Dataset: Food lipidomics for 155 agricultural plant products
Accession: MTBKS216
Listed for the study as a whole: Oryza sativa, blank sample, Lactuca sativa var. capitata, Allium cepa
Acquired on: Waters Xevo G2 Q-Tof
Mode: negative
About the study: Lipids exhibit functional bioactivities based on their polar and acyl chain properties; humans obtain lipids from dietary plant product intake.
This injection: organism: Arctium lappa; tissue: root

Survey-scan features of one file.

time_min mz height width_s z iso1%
12.91 669.4569 5.4e2 3 - -
12.91 146.9622 2.8e2 2 - -
12.91 127.0498 1.7e2 2 - -
12.92 130.9644 2.4e2 2 - -
12.92 691.4355 3.3e2 5 - -
12.92 188.9733 1.4e2 2 - -
12.92 673.4829 4.7e2 3 - -
12.92 697.4704 2.7e2 2 - -
12.93 144.8836 2.6e2 2 - -
12.93 182.9199 1.4e2 2 - -
12.94 162.8384 3.6e2 3 - -
12.94 180.9275 2.3e2 1 - -
12.95 692.4363 1.5e2 3 - -
12.95 304.9164 3.9e2 4 - -
12.95 142.8787 1.7e2 3 - -
12.96 106.0392 2.7e2 3 - -
12.96 318.9260 2.8e2 2 - -
12.96 210.9483 2.2e2 4 - -
12.97 109.0376 5.3e2 2 - -
12.97 691.4291 2.0e2 2 - -
12.97 167.8787 1.5e2 2 - -
12.97 673.4925 3.2e2 1 - -
12.98 694.4589 3.2e2 1 - -
12.98 320.7142 2.0e2 1 - -
12.99 304.9124 3.4e2 3 - -
12.99 187.8625 1.9e2 2 - -
13.00 160.8433 4.3e2 1 - -
13.00 130.9673 4.1e2 2 - -
13.00 673.4700 2.3e2 1 - -
13.00 672.4783 3.9e2 3 - -
13.00 182.9214 2.3e2 4 - -
13.01 697.4754 2.4e2 4 - -
13.01 182.8388 1.7e2 3 - -
13.01 146.9613 3.2e2 2 - -
13.01 219.8450 1.7e2 2 - -
13.01 318.7192 1.7e2 3 - -
13.02 144.8819 3.2e2 6 - -
13.02 127.0511 1.6e2 2 - -
13.02 132.8657 2.6e2 5 - -
13.02 187.8587 2.5e2 2 - -
13.02 320.7110 2.5e2 2 - -
13.02 318.9336 2.4e2 2 - -
13.03 669.4471 5.2e2 1 - -
13.05 146.9640 2.5e2 3 - -
13.05 130.9640 2.6e2 2 - -
13.05 694.4518 2.3e2 2 - -
13.06 180.9231 4.1e2 3 - -
13.06 137.0093 1.6e2 2 - -
13.07 142.8827 1.8e2 6 - -
13.08 122.0350 1.5e2 2 - -
13.09 341.0403 1.9e2 2 - -
13.09 672.4786 1.6e2 5 - -
13.09 182.8354 2.3e2 3 - -
13.11 320.7138 3.1e2 4 - -
13.11 219.8454 2.6e2 2 - -
13.11 322.7160 2.5e2 2 - -
13.12 106.0414 4.0e2 2 - -
13.12 693.4427 2.7e2 2 - -
13.13 109.0366 4.0e2 2 - -
13.13 189.8577 2.0e2 3 - -
13.13 203.9359 1.6e2 4 - -
13.14 696.4631 3.1e2 2 - -
13.15 112.9981 1.4e2 2 - -
13.16 669.4437 3.4e2 2 - -
13.16 136.8636 1.7e2 4 - -
13.16 322.7123 3.6e2 3 - -
13.16 144.8844 1.6e2 4 - -
13.17 132.8679 3.2e2 4 - -
13.17 162.8386 2.8e2 5 - -
13.17 189.8586 2.6e2 1 - -
13.17 187.8591 2.3e2 2 - -
13.17 127.0510 1.5e2 2 - -
13.18 697.4784 2.5e2 1 - -
13.18 130.9648 2.0e2 1 - -
13.18 144.8810 1.9e2 3 - -
13.20 134.8655 5.0e2 6 - -
13.20 210.8941 2.1e2 6 - -
13.21 160.8462 2.8e2 4 - -
13.21 134.8627 3.4e2 3 - -
13.21 219.8485 1.9e2 3 - -
13.22 695.4547 3.3e2 3 - -
13.22 142.8834 2.1e2 2 - -
13.23 174.9565 4.8e2 2 - -
13.23 221.8379 2.5e2 1 - -
13.23 693.4520 3.0e2 2 - -
13.24 187.8583 3.4e2 2 - -
13.24 160.8386 3.1e2 3 - -
13.24 112.9956 1.7e2 1 - -
13.25 695.4666 5.0e2 2 - -
13.25 322.7169 3.5e2 1 - -
13.25 276.7423 1.9e2 1 - -
13.26 136.8563 5.2e2 2 - -
13.26 134.8671 3.5e2 2 - -
13.26 210.9493 3.7e2 1 - -
13.26 669.4529 1.7e2 1 - -
13.27 320.7188 2.1e2 2 - -
13.27 142.8777 2.0e2 1 - -
13.28 136.8632 2.6e2 5 - -
13.28 109.0422 4.9e2 2 - -
13.28 110.0386 1.9e2 4 - -
13.29 174.9565 2.3e2 2 - -
13.29 278.7409 1.7e2 2 - -
13.29 162.8423 2.2e2 1 - -
13.30 184.9216 2.7e2 3 - -
13.30 189.8562 1.4e2 2 - -
13.31 148.0520 1.4e2 2 - -
13.31 102.9496 2.0e2 2 - -
13.31 276.7361 2.0e2 2 - -
13.31 168.9060 1.9e2 3 - -
13.31 206.9703 1.8e2 3 - -
13.31 671.4716 2.3e2 5 - -
13.32 210.9519 2.3e2 2 - -
13.32 162.8385 2.3e2 1 - -
13.33 106.0422 3.2e2 2 - -
13.33 166.9070 2.4e2 3 - -
13.33 219.8443 3.7e2 1 - -
13.34 210.8961 2.2e2 2 - -
13.34 162.8415 2.4e2 4 - -
13.34 205.9383 2.2e2 4 - -
13.34 144.8868 1.5e2 2 - -
13.35 230.7675 2.0e2 1 - -
13.35 234.7594 3.2e2 3 - -
13.36 174.9548 4.0e2 2 - -
13.36 178.9819 1.6e2 2 - -
13.36 276.7385 2.4e2 2 - -
13.36 695.4762 2.3e2 2 - -
13.37 322.7156 3.1e2 3 - -
13.37 160.8418 1.5e2 2 - -
13.37 184.9185 3.6e2 1 - -
13.38 341.0486 2.4e2 1 - -
13.38 106.0440 1.6e2 2 - -
13.38 693.4436 2.7e2 3 - -
13.38 252.9949 1.8e2 2 - -
13.38 278.7417 1.7e2 4 - -
13.39 203.9405 2.5e2 6 - -
13.39 146.9614 1.6e2 2 - -
13.39 141.8676 1.5e2 4 - -
13.40 136.8623 5.3e2 5 - -
13.40 695.4653 5.1e2 2 - -
13.40 276.7378 2.9e2 5 - -
13.40 166.9066 1.9e2 2 - -
13.41 174.9544 2.6e2 2 - -
13.41 106.0394 2.5e2 5 - -
13.41 130.9625 1.7e2 2 - -
13.41 671.4696 2.5e2 1 - -
13.41 178.9733 2.0e2 1 - -
13.42 322.7133 3.0e2 2 - -
13.44 341.0450 4.5e2 2 - -
13.44 184.9213 1.8e2 5 - -
13.44 139.8975 1.5e2 2 - -
13.44 212.8954 1.6e2 3 - -
13.46 206.9751 4.2e2 1 - -
13.46 160.8438 2.9e2 2 - -
13.46 162.8381 1.8e2 3 - -
13.47 102.9506 2.6e2 1 - -
13.47 166.9037 1.7e2 3 - -
13.47 136.8576 3.5e2 2 - -
13.48 166.9087 3.5e2 2 - -
13.48 671.4580 1.5e2 1 - -
13.48 276.7413 2.7e2 4 - -
13.48 130.0390 1.7e2 2 - -
13.48 212.8911 1.6e2 1 - -
13.48 189.8567 1.6e2 1 - -
13.48 144.8828 1.4e2 2 - -
13.48 184.9490 1.4e2 2 - -
13.49 146.9607 2.7e2 2 - -
13.49 174.9537 2.1e2 2 - -
13.49 274.7432 1.9e2 1 - -
13.49 318.7203 1.6e2 3 - -
13.50 210.8910 1.7e2 2 - -
13.51 210.9485 5.1e2 1 - -
13.51 146.9669 2.2e2 1 - -
13.52 187.8608 3.7e2 1 - -
13.52 228.9760 2.1e2 2 - -
13.52 134.0343 1.9e2 1 - -
13.52 144.8792 1.7e2 1 - -
13.52 232.7652 3.8e2 6 - -
13.52 168.9043 3.6e2 3 - -
13.52 695.4651 2.4e2 2 - -
13.52 184.9145 2.2e2 3 - -
13.53 160.8407 1.8e2 4 - -
13.53 212.9429 1.5e2 1 - -
13.54 280.7362 1.9e2 1 - -
13.54 184.9504 2.0e2 2 - -
13.54 106.0372 1.5e2 3 - -
13.55 210.9508 4.3e2 1 - -
13.55 123.0567 1.6e2 2 - -
13.55 256.9526 2.2e2 2 - -
13.56 251.9950 1.5e2 3 - -
13.57 232.7604 4.7e2 2 - -
13.57 137.0057 2.3e2 2 - -
13.58 341.0410 3.0e2 1 - -
13.58 228.9794 3.9e2 3 - -
13.58 102.9497 1.5e2 4 - -
13.60 168.9058 2.1e2 4 - -
13.61 695.4606 3.0e2 2 - -
13.61 203.9384 2.8e2 7 - -
13.61 256.9565 2.5e2 3 - -
13.63 671.4636 4.6e2 2 - -
13.63 160.8433 2.1e2 3 - -
